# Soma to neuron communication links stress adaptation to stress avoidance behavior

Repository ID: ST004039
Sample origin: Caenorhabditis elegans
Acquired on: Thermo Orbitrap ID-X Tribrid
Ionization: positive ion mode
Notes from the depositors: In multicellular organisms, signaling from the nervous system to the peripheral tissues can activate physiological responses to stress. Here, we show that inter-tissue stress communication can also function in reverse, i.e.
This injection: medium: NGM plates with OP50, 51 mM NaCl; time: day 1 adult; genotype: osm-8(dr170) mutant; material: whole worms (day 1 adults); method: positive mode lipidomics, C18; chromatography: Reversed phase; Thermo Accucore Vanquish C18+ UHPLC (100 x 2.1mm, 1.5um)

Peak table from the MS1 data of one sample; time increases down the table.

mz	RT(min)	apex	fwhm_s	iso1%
766.5355	13.91	6.2e5	12	50
806.6376	13.91	1.4e5	6	-
763.5956	13.91	1.3e5	11	49
831.6587	13.91	1.2e5	9	-
832.6535	13.93	6.9e5	11	49
1492.1313	13.93	2.6e5	8	86
1484.0657	13.93	1.3e5	11	75
744.5972	13.93	1.3e5	6	-
745.6215	13.96	7.9e5	11	43
796.5824	13.96	7.5e5	11	57
428.3005	13.96	1.0e5	56	-
702.5429	13.98	2.4e5	9	45
794.6060	13.98	1.4e5	8	-
776.5828	13.98	1.2e5	8	-
346.2588	13.98	1.0e5	11	-
729.4248	14.01	3.7e5	14	54
774.4830	14.01	1.2e5	9	-
483.4771	14.06	2.1e5	9	35
873.7054	14.08	1.9e5	8	64
584.4732	14.08	1.1e5	107	-
824.5568	14.08	1.0e5	8	-
838.6315	14.11	1.9e5	8	-
706.5352	14.16	4.8e5	8	-
758.5690	14.18	7.7e5	6	36
803.6256	14.18	5.2e5	11	-
490.2928	14.18	4.1e5	5	-
694.4956	14.18	4.0e5	11	-
339.2892	14.18	3.4e5	12	-
1437.0453	14.18	2.8e5	11	-
770.6069	14.18	2.8e5	18	-
1432.0034	14.21	5.6e5	8	-
772.5848	14.21	3.4e5	11	-
648.4271	14.21	2.9e5	9	-
778.5904	14.24	6.4e5	8	-
607.3890	14.24	6.3e5	11	-
680.4301	14.24	5.3e5	9	-
793.5642	14.24	4.1e5	11	-
701.4091	14.24	2.3e5	12	-
730.5384	14.24	2.3e5	14	-
774.5405	14.24	2.2e5	11	-
741.5772	14.26	8.7e5	12	-
1438.0806	14.26	7.2e5	6	119
1463.0608	14.26	5.4e5	9	131
748.5849	14.26	4.4e5	14	66
684.5559	14.26	4.0e5	5	-
1070.7574	14.26	3.4e5	11	60
728.5579	14.26	2.8e5	12	-
758.6110	14.29	5.3e5	12	43
819.6211	14.29	4.6e5	11	-
797.6138	14.29	4.1e5	12	78
497.5289	14.29	1.9e5	6	-
802.5957	14.31	5.7e5	12	63
740.5200	14.31	2.1e5	8	-
1325.9998	14.31	2.1e5	6	-
776.6074	14.34	6.1e5	14	-
822.5982	14.34	3.1e5	14	-
1321.0443	14.34	3.0e5	6	81
1027.7157	14.34	2.5e5	6	-
1304.0180	14.34	1.5e5	6	-
269.1387	14.34	1.3e5	132	-
728.6760	14.36	9.0e5	8	53
836.6159	14.36	7.0e5	9	58
684.6135	14.36	5.4e5	8	44
776.5797	14.36	4.5e5	11	55
469.4978	14.36	4.3e5	8	-
769.6076	14.36	3.4e5	9	-
742.6919	14.36	3.1e5	6	-
433.4766	14.36	2.3e5	8	-
714.6603	14.36	1.8e5	6	-
295.1903	14.36	1.5e5	269	-
797.5883	14.36	9.8e4	6	-
632.5245	14.39	3.5e5	9	43
460.2904	14.39	2.2e5	90	-
430.2799	14.39	1.8e5	24	-
821.6372	14.39	1.5e5	6	-
620.5248	14.39	1.5e5	9	-
257.1383	14.39	1.3e5	283	-
474.2696	14.39	1.2e5	23	-
838.6316	14.41	7.0e5	9	58
390.2486	14.41	4.5e5	24	-
350.2173	14.41	4.3e5	23	-
422.2748	14.41	2.1e5	23	-
494.2959	14.41	1.8e5	24	-
318.2275	14.41	1.6e5	26	-
311.1462	14.41	1.2e5	21	-
329.1570	14.41	1.2e5	23	-
341.1569	14.41	1.1e5	20	-
804.5513	14.41	1.1e5	8	-
663.4955	14.44	6.6e5	8	43
686.5718	14.44	6.6e5	9	51
413.2661	14.44	4.2e5	23	-
478.3890	14.44	3.2e5	23	44
796.6210	14.44	3.1e5	9	52
288.1805	14.44	2.0e5	245	-
446.3111	14.44	1.9e5	23	34
490.3010	14.44	1.4e5	24	-
444.2955	14.44	1.4e5	24	-
424.2541	14.44	1.4e5	21	-
385.1833	14.44	1.2e5	23	-
688.5248	14.44	1.2e5	11	-
251.1642	14.44	1.1e5	151	-
320.2067	14.47	2.3e5	333	-
368.2279	14.47	1.7e5	21	-
448.2540	14.47	1.6e5	308	-
482.2958	14.47	1.4e5	23	-
407.2472	14.47	1.1e5	21	-
834.5983	14.47	1.0e5	11	-
381.1884	14.47	9.8e4	20	-
464.3733	14.47	9.7e4	21	-
392.2643	14.49	3.1e5	23	26
302.1961	14.49	3.0e5	149	-
306.1911	14.49	2.9e5	23	-
336.2016	14.49	2.8e5	269	-
348.2381	14.49	2.7e5	23	-
290.1962	14.49	1.9e5	23	-
756.5538	14.49	1.5e5	6	-
366.2485	14.49	1.3e5	23	-
346.1860	14.49	1.1e5	24	-
328.2119	14.49	1.1e5	145	-
314.1962	14.49	1.0e5	20	-
308.2067	14.49	1.0e5	21	-
714.5431	14.52	6.3e5	14	45
346.2224	14.52	4.9e5	24	19
766.5355	14.52	4.5e5	9	42
380.2279	14.52	3.1e5	24	-
352.2330	14.52	2.9e5	23	-
462.3060	14.52	2.7e5	24	-
1488.1000	14.52	2.5e5	6	101
388.2330	14.52	2.1e5	306	-
850.6317	14.52	2.1e5	9	55
462.2697	14.52	2.0e5	24	-
300.1805	14.52	1.8e5	24	-
438.2696	14.52	1.6e5	24	-
394.2435	14.52	1.5e5	23	-
550.3221	14.52	1.1e5	23	-
410.2747	14.52	1.1e5	20	-
430.2434	14.52	1.0e5	251	-
728.5591	14.54	5.8e5	9	46
420.2592	14.54	4.7e5	24	24
777.6114	14.54	4.5e5	12	53
408.2591	14.54	4.5e5	23	20
760.5850	14.54	4.4e5	9	58
437.3455	14.54	4.0e5	21	15
464.2853	14.54	3.0e5	23	26
1476.1007	14.54	2.7e5	9	90
446.2747	14.54	2.2e5	23	-
374.2173	14.54	2.1e5	26	-
476.2853	14.54	2.1e5	24	-
506.3323	14.54	2.1e5	23	-
344.2068	14.54	2.0e5	24	-
450.3061	14.54	1.9e5	23	-
378.2486	14.54	1.9e5	23	-
522.3272	14.54	1.7e5	20	-
466.3009	14.54	1.6e5	23	-
390.2123	14.54	1.6e5	26	-
376.2693	14.54	1.6e5	24	-
805.6423	14.54	1.5e5	9	-
480.2802	14.54	1.5e5	24	-
794.6054	14.54	1.5e5	11	-
301.1646	14.54	1.3e5	196	-
426.2697	14.54	1.1e5	20	-
516.3165	14.54	9.7e4	23	-
364.2330	14.57	5.0e5	23	-
448.2904	14.57	4.2e5	24	-
418.2435	14.57	2.6e5	27	-
348.2016	14.57	2.4e5	27	-
478.3010	14.57	2.3e5	24	-
790.6396	14.57	1.8e5	8	-
416.3006	14.57	1.4e5	29	-
478.2645	14.57	1.2e5	23	-
278.1598	14.57	1.0e5	58	-
833.6376	14.59	8.7e5	9	52
784.6212	14.59	7.3e5	9	53
763.5841	14.59	5.5e5	9	44
754.5354	14.59	4.0e5	9	48
1464.1011	14.59	3.3e5	6	79
520.3020	14.59	2.4e5	8	40
829.6397	14.59	2.1e5	9	43
432.2591	14.59	1.9e5	24	-
875.6847	14.59	1.9e5	12	65
846.6327	14.59	1.9e5	8	-
450.2697	14.59	1.8e5	24	-
322.1860	14.59	1.7e5	243	-
434.2384	14.59	1.6e5	26	-
414.2696	14.59	1.4e5	21	-
831.6220	14.59	1.4e5	9	-
819.6587	14.59	9.9e4	8	-
788.5799	14.62	1.0e6	9	56
762.6007	14.62	1.0e6	9	40
339.2893	14.62	5.7e5	9	22
826.6318	14.62	5.0e5	9	49
538.3131	14.62	4.6e5	8	37
810.5617	14.62	4.4e5	9	48
360.2017	14.62	1.9e5	149	-
416.2642	14.62	1.6e5	24	-
408.2227	14.62	1.6e5	24	-
923.6697	14.62	1.5e5	8	53
534.3272	14.62	1.4e5	21	-
591.5709	14.62	1.3e5	9	-
780.6111	14.62	1.3e5	8	-
376.1966	14.62	1.2e5	90	-
772.6213	14.64	1.0e6	8	48
330.1911	14.64	1.5e5	27	-
271.1541	14.64	1.4e5	212	-
646.5404	14.67	1.9e5	8	-
774.5405	14.67	1.1e5	6	-
332.1704	14.67	1.0e5	247	-
800.6549	14.69	6.3e5	11	-
733.5849	14.69	1.1e5	8	-
800.5526	14.72	2.8e5	11	-
917.7310	14.72	1.9e5	9	56
800.6933	14.72	1.4e5	9	-
811.6063	14.74	4.3e5	8	98
887.7214	14.74	3.3e5	11	63
832.6539	14.74	2.8e5	11	51
782.5695	14.74	2.1e5	15	-
901.7359	14.74	1.9e5	11	76
1211.4104	14.74	1.4e5	6	188
904.6002	14.74	1.2e5	11	83
684.5561	14.74	1.1e5	14	-
796.5822	14.77	3.1e5	14	48
823.1004	14.77	2.1e5	8	-
838.5719	14.77	2.0e5	11	59
800.5387	14.77	1.7e5	8	-
283.1541	14.77	1.4e5	259	-
325.2009	14.80	1.6e5	224	-
690.5430	14.82	4.3e5	8	53
746.6060	14.82	2.0e5	11	-
742.5743	14.82	1.7e5	9	68
497.4564	14.85	6.3e5	6	35
658.5980	14.85	6.2e5	8	48
542.5143	14.85	5.0e5	6	38
686.6291	14.85	3.9e5	8	43
511.5085	14.85	2.6e5	6	-
514.4829	14.85	2.5e5	6	-
512.5031	14.85	2.4e5	14	38
555.5093	14.85	1.6e5	6	-
519.4384	14.85	1.5e5	6	-
334.2224	14.87	3.5e5	244	-
770.6052	14.87	1.9e5	8	57
663.5533	14.87	1.9e5	6	-
955.6951	14.87	1.2e5	6	-
422.2384	14.87	1.2e5	30	-
738.5408	14.87	1.1e5	12	-
764.5570	14.90	4.1e5	8	48
740.5590	14.90	2.8e5	20	44
706.5379	14.90	2.2e5	9	-
272.1492	14.90	1.2e5	204	-
466.4617	14.90	1.2e5	6	-
805.5797	14.90	1.1e5	6	-
483.4771	14.92	4.2e5	8	-
698.5928	14.92	4.2e5	6	-
655.5508	14.92	3.8e5	8	-
756.6710	14.92	3.7e5	8	-
766.5748	14.92	2.3e5	9	55
728.6394	14.92	1.9e5	8	-
676.5273	14.92	1.6e5	8	-
255.1228	14.92	1.3e5	209	-
536.3064	14.92	1.0e5	70	-
778.5954	14.95	9.4e5	8	51
807.6220	14.95	8.8e5	8	51
812.5774	14.95	4.5e5	9	47
877.7001	14.95	3.2e5	8	45
787.6655	14.95	2.4e5	8	-
754.5360	14.95	2.4e5	12	49
796.6207	14.95	2.1e5	9	60
848.6485	14.95	1.8e5	8	-
591.5707	14.95	1.7e5	8	-
833.6376	14.95	1.4e5	8	-
891.7156	14.95	1.3e5	6	-
762.6005	14.97	7.7e5	8	43
537.5353	14.97	4.5e5	9	36
789.6474	14.97	4.3e5	11	-
422.3992	14.97	4.3e5	8	-
582.5932	14.97	3.7e5	9	38
787.6316	14.97	1.6e5	8	-
595.5885	14.97	1.6e5	9	-
466.2646	14.97	1.3e5	29	-
406.2434	15.00	5.5e5	273	-
750.5398	15.00	2.8e5	6	39
402.2486	15.00	2.3e5	32	-
358.2225	15.00	1.7e5	32	-
835.6176	15.00	1.6e5	8	-
366.2485	15.00	1.4e5	30	-
624.6401	15.00	1.4e5	6	-
538.3221	15.00	1.1e5	170	-
352.2329	15.02	2.9e5	29	-
634.5406	15.02	2.3e5	12	58
478.3010	15.02	2.3e5	32	-
402.2849	15.02	1.7e5	29	-
850.6320	15.02	1.7e5	8	-
391.2521	15.02	1.0e5	183	-
397.1832	15.02	9.8e4	29	-
408.2591	15.05	4.6e5	29	19
350.2173	15.05	4.3e5	27	-
316.2118	15.05	2.4e5	268	-
792.5510	15.05	2.3e5	8	-
466.3009	15.05	1.8e5	27	-
316.1754	15.05	1.8e5	173	-
786.6004	15.07	7.1e5	9	54
646.5405	15.07	4.2e5	11	46
721.5068	15.07	3.0e5	55	51
332.2067	15.07	2.8e5	233	-
848.6135	15.07	2.3e5	8	53
781.6192	15.07	2.2e5	9	42
808.5833	15.07	1.4e5	6	-
776.5550	15.07	1.3e5	8	-
674.5712	15.07	1.3e5	6	-
336.2380	15.07	1.1e5	30	-
708.5114	15.10	5.9e5	27	52
664.4569	15.10	3.3e5	9	-
836.6139	15.10	2.2e5	23	-
764.5750	15.10	1.8e5	26	48
724.5252	15.10	1.5e5	6	-
596.5248	15.10	1.4e5	8	-
810.6362	15.10	1.3e5	9	-
750.5583	15.13	4.2e5	26	-
792.6673	15.15	7.1e5	8	23
774.5405	15.15	3.1e5	8	-
348.2380	15.15	2.6e5	30	-
838.6322	15.15	2.1e5	9	46
372.2380	15.15	1.3e5	355	-
502.3373	15.15	1.0e5	56	-
720.5538	15.18	7.0e5	9	43
674.6291	15.20	4.8e5	6	48
525.5604	15.20	2.9e5	6	-
657.6024	15.20	1.8e5	6	-
782.5702	15.20	1.6e5	6	41
821.6744	15.20	1.4e5	6	-
702.6606	15.20	1.4e5	6	-
744.5537	15.23	7.9e5	9	47
678.5432	15.23	2.2e5	8	40
766.5753	15.23	1.7e5	14	53
794.6079	15.23	1.1e5	11	-
684.2027	15.25	8.1e5	8	54
1488.1357	15.25	2.2e5	6	90
830.6725	15.25	1.3e5	8	-
774.5642	15.25	1.2e5	11	-
811.6294	15.28	1.0e6	14	50
660.5563	15.28	4.0e5	12	49
872.6843	15.28	4.0e5	8	66
780.5508	15.28	3.9e5	11	50
847.7005	15.28	2.9e5	8	57
754.6188	15.28	1.7e5	8	-
1462.1189	15.28	1.5e5	11	97
420.2227	15.28	9.7e4	193	-
1490.1115	15.30	3.8e5	8	105
789.5994	15.30	2.1e5	9	-
820.6545	15.30	1.1e5	6	-
810.5978	15.33	9.0e5	11	41
754.5357	15.33	2.4e5	9	56
796.6210	15.33	1.3e5	8	-
850.6315	15.35	2.7e5	9	49
646.5405	15.38	3.0e5	8	50
726.5406	15.40	2.7e5	8	-
377.2362	15.40	1.0e5	215	-
717.5903	15.43	4.2e5	9	45
253.1436	15.43	1.1e5	260	-
750.5401	15.45	7.6e5	8	43
1456.1103	15.45	5.9e5	8	96
770.5691	15.45	4.6e5	8	45
829.6783	15.45	1.2e5	6	-
622.5404	15.48	4.8e5	8	36
720.5537	15.48	4.5e5	9	41
731.5676	15.48	3.1e5	6	-
815.6629	15.48	2.2e5	9	-
477.2800	15.48	1.0e5	193	-
448.3267	15.48	9.8e4	70	-
627.4959	15.51	1.3e5	8	-
367.1727	15.51	1.0e5	64	-
552.3378	15.51	9.7e4	181	-
747.5728	15.53	2.9e5	9	-
424.2541	15.53	1.5e5	32	-
756.5905	15.56	4.8e5	12	49
716.5592	15.56	4.1e5	8	45
758.6867	15.56	3.4e5	6	-
730.6556	15.56	3.4e5	6	47
786.6370	15.56	1.3e5	8	-
686.5721	15.56	1.3e5	8	-
584.5250	15.56	1.2e5	12	-
508.3116	15.56	1.0e5	69	-
784.5850	15.58	6.9e5	9	43
446.3111	15.58	2.1e5	87	-
840.6476	15.58	1.5e5	9	60
838.6328	15.58	1.4e5	8	-
520.3114	15.58	1.3e5	64	-
760.6214	15.61	4.5e5	11	45
766.5743	15.61	1.8e5	9	-
362.2537	15.61	1.4e5	245	-
837.6170	15.61	1.1e5	14	-
796.5849	15.63	8.8e5	8	47
768.5901	15.63	4.2e5	11	43
341.1570	15.63	1.2e5	35	-
774.6004	15.63	1.2e5	8	-
610.5404	15.66	2.8e5	6	38
368.2278	15.66	1.5e5	33	-
688.5871	15.66	1.2e5	6	-
327.1414	15.66	1.1e5	70	-
383.1677	15.66	1.0e5	35	-
660.5562	15.68	5.0e5	9	53
